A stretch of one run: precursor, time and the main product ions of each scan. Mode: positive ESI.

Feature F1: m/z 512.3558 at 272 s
strong (>30%): 236.1339 512.3554
medium (5-30%): 237.1374 494.3445 496.3601
weak (<5%): 144.0791 478.3485 495.3477 497.3630 498.3749

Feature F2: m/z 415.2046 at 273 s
strong (>30%): 119.0601
medium (5-30%): 107.0590 120.0636 135.0564
weak (<5%): 91.0256 133.0410

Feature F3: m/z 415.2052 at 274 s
strong (>30%): 119.0601
medium (5-30%): 107.0587 120.0635 135.0568
weak (<5%): 91.0257 133.0408 184.0546

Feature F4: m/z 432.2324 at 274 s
strong (>30%): 119.0601 135.0566
medium (5-30%): 107.0588 120.0628 129.0302 136.0599
weak (<5%): 83.0188 91.0256 105.0429 108.0616 111.0173 133.0410 147.0425 177.0342 184.0549 236.1331

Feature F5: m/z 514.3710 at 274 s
strong (>30%): 236.1339 496.3600 514.3710
medium (5-30%): 237.1373 497.3631 498.3734 512.3558
weak (<5%): 144.0791 478.3495

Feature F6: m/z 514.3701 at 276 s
strong (>30%): 236.1339 496.3595 514.3712
medium (5-30%): 144.0788 184.0542 237.1373 497.3629 512.3542
weak (<5%): 390.2378 478.3498 498.3716 511.3474

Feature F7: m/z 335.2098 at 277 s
strong (>30%): 176.1234
medium (5-30%): 120.0555 131.0623 177.1261 335.2092
weak (<5%): 109.0739 128.9946 134.0724 145.0784 159.0957 171.0963 191.0866 287.1869

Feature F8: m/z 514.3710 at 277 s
strong (>30%): 236.1338 496.3599 514.3709
medium (5-30%): 144.0786 237.1371 497.3628 512.3530
weak (<5%): 184.0543 374.2449 390.2413 478.3494 498.3691

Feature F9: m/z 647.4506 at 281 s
strong (>30%): 333.1938 335.2095
medium (5-30%): 184.0540 236.1338 331.1778 334.1971 336.2126 337.2227 489.3549 645.3630
weak (<5%): 277.2028 325.2057 332.1811 481.2768 490.3626 626.4642 627.4610 628.4502 644.4338 645.4323 647.4534

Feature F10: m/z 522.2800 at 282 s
strong (>30%): 337.2640
medium (5-30%): 81.0397 95.0574 109.0744 123.0917 133.0775 184.0539 236.1329 263.2227 338.2671 350.2596
weak (<5%): 83.0558 88.0101 93.0409 97.0360 97.0728 98.9568 107.0585 111.0536 119.0594 121.0759 135.0929 137.1086 147.0936 149.1102 151.0915 161.1113 173.0007 339.2668 520.3237

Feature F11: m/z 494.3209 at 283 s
strong (>30%): 184.0540
medium (5-30%): 86.0673 104.0800 124.9753 185.0573 494.3204
weak (<5%): 120.0554 236.1342 258.0961 311.2471 476.3086

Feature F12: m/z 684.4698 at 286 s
strong (>30%): 666.4595 667.4631
medium (5-30%): 184.0537 236.1344 388.2265 406.2374 496.3605 497.3631 668.4669 682.4534
weak (<5%): 144.0787 390.2404 407.2411 478.3495 648.4479 649.4497 664.4434 684.4693

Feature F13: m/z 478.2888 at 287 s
strong (>30%): 337.2642
medium (5-30%): 81.0399 95.0574 109.0751 306.2682 338.2679
weak (<5%): 83.0562 93.0415 97.0732 107.0584 119.0604 121.0755 123.0915 133.0766 135.0926 147.0944 161.1110 175.1277 263.2235 339.2706

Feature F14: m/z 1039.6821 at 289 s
strong (>30%): 184.0542 520.3378
medium (5-30%): 185.0567 337.2638 478.2889 521.3406 1039.6830
weak (<5%): 338.2664 483.2462 522.3414 542.3207 543.3218

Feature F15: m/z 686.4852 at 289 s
strong (>30%): 666.4595 668.4747 669.4784
medium (5-30%): 184.0539 236.1340 388.2257 406.2372 407.2416 496.3610 498.3762 499.3806 650.4633 667.4636 670.4830 683.4576 684.4619 686.4850
weak (<5%): 144.0797 389.2291 390.2406 480.3643 513.3589 638.4636 651.4676 665.4473

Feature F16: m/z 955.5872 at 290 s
strong (>30%): 337.2646 478.2891
medium (5-30%): 306.2684 338.2675 460.2776 461.2816 479.2923
weak (<5%): 154.9890 184.0540 216.0461 263.2231 339.2715 417.2335 480.2955

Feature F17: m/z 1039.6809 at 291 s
strong (>30%): 520.3378
medium (5-30%): 104.0800 184.0542 502.3265 521.3411 522.3436 1039.6812

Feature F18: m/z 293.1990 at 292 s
strong (>30%): 293.1995
medium (5-30%): 95.0207 121.0393 151.0895 165.1066
weak (<5%): 67.0226 79.0243 81.0040 81.0398 91.0253 93.0411 95.0569 105.0431 107.0226 107.0592 109.0380 109.0741 119.0611 121.0761 122.0462 131.0616 133.0774 135.0571 145.0777 147.0925 149.0728 152.0921 159.0941 163.0918 164.0985 166.1067 177.1081 191.1250 223.1159 237.1333 275.1885

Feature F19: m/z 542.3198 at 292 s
strong (>30%): 104.0800 483.2447
medium (5-30%): 86.0671 146.9594 184.0540 337.2646 484.2477 542.3192
weak (<5%): 105.0832 236.1341 338.2679 439.2156 485.2504 540.3656

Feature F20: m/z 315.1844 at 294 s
strong (>30%): 187.0927
medium (5-30%): 131.0614 137.0361 145.0420 147.0582 149.0734 157.0424 171.0598 173.0761 175.0911 188.0961 189.1073 197.1148 199.0937 209.1148 213.1102 227.1269 253.1814 269.1774 271.1933 315.1844
weak (<5%): 107.0587 117.0435 121.0759 143.0621 145.0788 147.0942 159.0600 159.0956 161.0747 163.0918 171.0966 201.1097 211.1303 215.1261 299.1900

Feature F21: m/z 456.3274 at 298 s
strong (>30%): 313.2634
medium (5-30%): 81.0401 95.0566 102.0280 109.0745 148.0742 194.0838 282.2670 283.2698 314.2667 337.2652 364.2765 365.2802
weak (<5%): 105.0433 107.0594 119.0598 121.0757 123.0918 133.0779 135.0926 154.9883 158.0591 161.0753 163.1269 171.0961 173.0765 184.0550 187.0933 189.0722 195.0891 205.0697 215.1262 225.1114 236.1342 315.2690 439.2766

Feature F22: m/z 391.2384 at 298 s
strong (>30%): 209.1152 211.0766 221.1163 236.1386 247.1350 249.1492 391.2384
medium (5-30%): 93.0405 95.0576 107.0578 121.0765 135.0946 145.0800 155.0645 157.0797 159.0934 173.0773 183.0982 184.0546 195.0972 197.1140 211.1317 223.1317 233.1160 235.1326 237.1469 239.1293 246.1246 248.1409 250.1539 261.1517 262.1579 265.1440 275.1683 373.2846 389.2774

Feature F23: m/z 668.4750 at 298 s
strong (>30%): 650.4642 651.4677
medium (5-30%): 236.1347 390.2414 391.2438 496.3607 497.3647 652.4731
weak (<5%): 371.2115 372.2306 478.3506 666.4586 668.4754

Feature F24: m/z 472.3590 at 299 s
strong (>30%): 236.1338 472.3585
medium (5-30%): 144.0791 237.1364 381.2355 454.3473
weak (<5%): 161.1107 255.0868 311.2470 382.2384 455.3513

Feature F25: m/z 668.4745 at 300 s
strong (>30%): 390.2417 650.4636 651.4667 652.4773
medium (5-30%): 236.1338 372.2309 391.2436 496.3592 497.3662 498.3755 653.4813 666.4594
weak (<5%): 144.0793 184.0541 237.1362 392.2513 478.3490 499.3813 512.3539 648.4476 654.4902 665.3837 665.4528 666.3943 668.4724

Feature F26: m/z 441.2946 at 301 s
strong (>30%): 81.0396 83.0562 93.0408 105.0422 107.0591 133.0776 143.0613 145.0786 157.0799 159.0948 161.0750 161.1116 163.0172 163.1264 173.0755 175.0913 177.0339 184.0554 187.0911 189.0713 191.0879 199.0939 213.1107 225.1099 227.1276 236.1336 281.1394 283.1557 299.1546 405.2721 406.3026 407.2984 423.2819 425.3001 438.3308 441.2923

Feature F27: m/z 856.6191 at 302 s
strong (>30%): 184.0542 520.3588 856.6180
medium (5-30%): 236.1335 390.2411 417.2914 433.2872 494.3458 512.3558 513.3589 521.3616 648.4500 666.4601 667.4590 684.4720 685.4673 706.4919 720.5046 738.5176 770.5614 771.5663 786.5608 788.5705 789.5734 804.5683 806.5819 807.5830 820.5887 821.5973 824.5912 836.5715 837.5662 838.6067 839.6105 840.6162 854.5863

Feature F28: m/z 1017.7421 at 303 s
strong (>30%): 184.0539 498.3766 499.3788 520.3580
medium (5-30%): 185.0565 236.1339 263.2227 279.2197 337.2633 390.2442 407.2928 417.2917 433.2897 456.3301 457.2301 480.3646 500.3806 521.3589 522.3546 523.3580 544.3356 553.3029 581.3778 1014.6401 1014.7161 1015.6762
weak (<5%): 104.0787 227.1101 277.2039 409.3029 423.2884 457.3263 565.3834 579.3596 581.3466 1014.5487

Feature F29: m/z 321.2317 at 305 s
strong (>30%): 123.0554 179.1233 265.1663 321.2315
medium (5-30%): 109.0381 135.0562 180.1269
weak (<5%): 95.0571 107.0582 109.0747 119.0599 121.0755 124.0593 137.0726 193.1403 266.1699 303.2209

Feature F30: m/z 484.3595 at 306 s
strong (>30%): 236.1336
medium (5-30%): 130.0624 144.0790 176.1092 184.0528 222.1168 237.1375 468.3600 481.2880 481.3668 482.2898 484.3575
weak (<5%): 81.0384 84.0527 86.0667 95.0574 102.0304 107.0583 121.0767 135.0570 135.0916 145.0806 147.0576 147.0936 150.9230 161.1115 162.0905 173.1143 337.2680 340.2824 437.3780 440.3141 465.2895 466.2993 469.3666 482.3575

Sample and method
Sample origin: Suillellus amygdalinus
Instrument: impact HD
Setting: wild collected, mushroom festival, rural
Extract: methanol
Material: mushroom fruiting body tissue
Dataset: Mount Pisgah Mushrooms 2019 Samples
